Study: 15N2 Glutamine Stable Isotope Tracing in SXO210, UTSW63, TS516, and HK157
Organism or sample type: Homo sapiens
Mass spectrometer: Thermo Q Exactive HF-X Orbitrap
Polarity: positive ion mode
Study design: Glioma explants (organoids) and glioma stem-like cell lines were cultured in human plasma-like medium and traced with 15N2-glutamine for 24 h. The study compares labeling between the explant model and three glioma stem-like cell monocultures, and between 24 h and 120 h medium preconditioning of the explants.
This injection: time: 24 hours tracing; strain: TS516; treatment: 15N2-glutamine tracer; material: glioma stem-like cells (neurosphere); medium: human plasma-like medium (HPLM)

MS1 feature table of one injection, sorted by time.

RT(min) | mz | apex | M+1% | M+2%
2.42 | 743.539 | 2.2e4 | - | -
2.44 | 101.071 | 1.5e5 | - | -
2.44 | 114.055 | 2.7e4 | - | -
2.46 | 193.001 | 1.9e5 | - | -
2.46 | 72.044 | 3.2e4 | - | -
2.46 | 792.561 | 2.9e4 | - | -
2.46 | 291.129 | 2.4e4 | - | -
2.46 | 393.028 | 2.1e4 | - | -
2.48 | 286.309 | 6.8e4 | - | -
2.50 | 170.128 | 3.2e5 | - | -
2.50 | 72.081 | 4.5e4 | - | -
2.50 | 102.055 | 2.8e4 | - | -
2.50 | 272.294 | 2.4e4 | - | -
2.50 | 268.103 | 2.2e4 | - | -
2.52 | 747.569 | 3.3e4 | - | -
2.52 | 200.967 | 2.6e4 | - | -
2.52 | 385.152 | 2.5e4 | - | -
2.52 | 247.033 | 2.1e4 | - | -
2.54 | 148.096 | 1.1e5 | - | -
2.54 | 98.060 | 3.1e4 | - | -
2.54 | 814.628 | 2.6e4 | - | -
2.54 | 129.065 | 2.6e4 | - | -
2.54 | 240.268 | 2.2e4 | - | -
2.56 | 130.049 | 2.6e4 | - | -
2.58 | 772.523 | 3.0e4 | - | -
2.58 | 115.086 | 2.5e4 | - | -
2.58 | 215.125 | 2.1e4 | - | -
2.60 | 207.017 | 2.6e5 | - | -
2.60 | 130.086 | 1.2e5 | - | -
2.60 | 365.206 | 2.4e4 | - | -
2.60 | 110.060 | 2.1e4 | - | -
2.62 | 385.089 | 4.2e4 | - | -
2.62 | 271.015 | 2.7e4 | - | -
2.62 | 139.111 | 2.5e4 | - | -
2.64 | 144.982 | 9.5e4 | - | -
2.64 | 320.293 | 5.4e4 | - | -
2.64 | 198.148 | 5.3e4 | - | -
2.64 | 107.085 | 2.4e4 | - | -
2.64 | 121.101 | 2.2e4 | - | -
2.66 | 167.092 | 3.2e5 | - | -
2.66 | 213.195 | 3.7e4 | - | -
2.66 | 116.107 | 3.0e4 | - | -
2.68 | 210.079 | 1.2e5 | - | -
2.68 | 146.980 | 5.5e4 | - | -
2.68 | 304.284 | 2.6e4 | - | -
2.68 | 127.086 | 2.2e4 | - | -
2.68 | 663.451 | 2.1e4 | - | -
2.69 | 209.012 | 1.0e5 | - | -
2.71 | 235.118 | 4.3e4 | - | -
2.73 | 705.588 | 3.5e4 | - | -
2.73 | 193.133 | 2.9e4 | - | -
2.73 | 318.299 | 2.9e4 | - | -
2.73 | 250.987 | 2.6e4 | - | -
2.73 | 288.216 | 2.6e4 | - | -
2.73 | 83.074 | 2.1e4 | - | -
2.75 | 228.268 | 4.4e4 | - | -
2.75 | 261.073 | 3.2e4 | - | -
2.75 | 156.076 | 2.9e4 | - | -
2.77 | 304.203 | 2.9e4 | - | -
2.77 | 237.195 | 2.4e4 | - | -
2.77 | 149.059 | 2.4e4 | - | -
2.77 | 268.103 | 2.2e4 | - | -
2.77 | 167.154 | 2.2e4 | - | -
2.79 | 245.098 | 1.5e5 | - | -
2.79 | 117.065 | 3.2e4 | - | -
2.79 | 259.128 | 3.0e4 | - | -
2.79 | 419.314 | 2.3e4 | - | -
2.79 | 129.102 | 2.3e4 | - | -
2.81 | 223.117 | 5.2e4 | - | -
2.81 | 270.102 | 3.7e4 | - | -
2.81 | 238.092 | 3.3e4 | - | -
2.81 | 216.941 | 2.8e4 | - | -
2.81 | 251.090 | 2.3e4 | - | -
2.81 | 214.098 | 2.3e4 | - | -
2.81 | 247.033 | 2.2e4 | - | -
2.81 | 172.975 | 2.1e4 | - | -
2.83 | 242.077 | 6.0e4 | - | -
2.83 | 212.088 | 3.0e4 | - | -
2.83 | 158.081 | 3.0e4 | - | -
2.83 | 246.242 | 2.8e4 | - | -
2.83 | 393.190 | 2.5e4 | - | -
2.85 | 225.051 | 1.5e5 | - | -
2.85 | 150.054 | 4.0e4 | - | -
2.85 | 244.263 | 3.1e4 | - | -
2.85 | 767.538 | 2.5e4 | - | -
2.85 | 262.936 | 2.3e4 | - | -
2.85 | 237.115 | 2.1e4 | - | -
2.87 | 131.117 | 3.9e4 | - | -
2.87 | 291.190 | 3.4e4 | - | -
2.87 | 160.096 | 2.1e4 | - | -
2.87 | 771.569 | 2.1e4 | - | -
2.89 | 106.086 | 2.1e5 | - | -
2.89 | 212.037 | 2.7e4 | - | -
2.89 | 258.278 | 2.7e4 | - | -
2.89 | 250.024 | 2.4e4 | - | -
2.89 | 482.404 | 2.4e4 | - | -
2.89 | 840.571 | 2.3e4 | - | -
2.91 | 168.065 | 9.5e4 | - | -
2.91 | 250.092 | 7.2e4 | - | -
2.91 | 172.096 | 5.2e4 | - | -
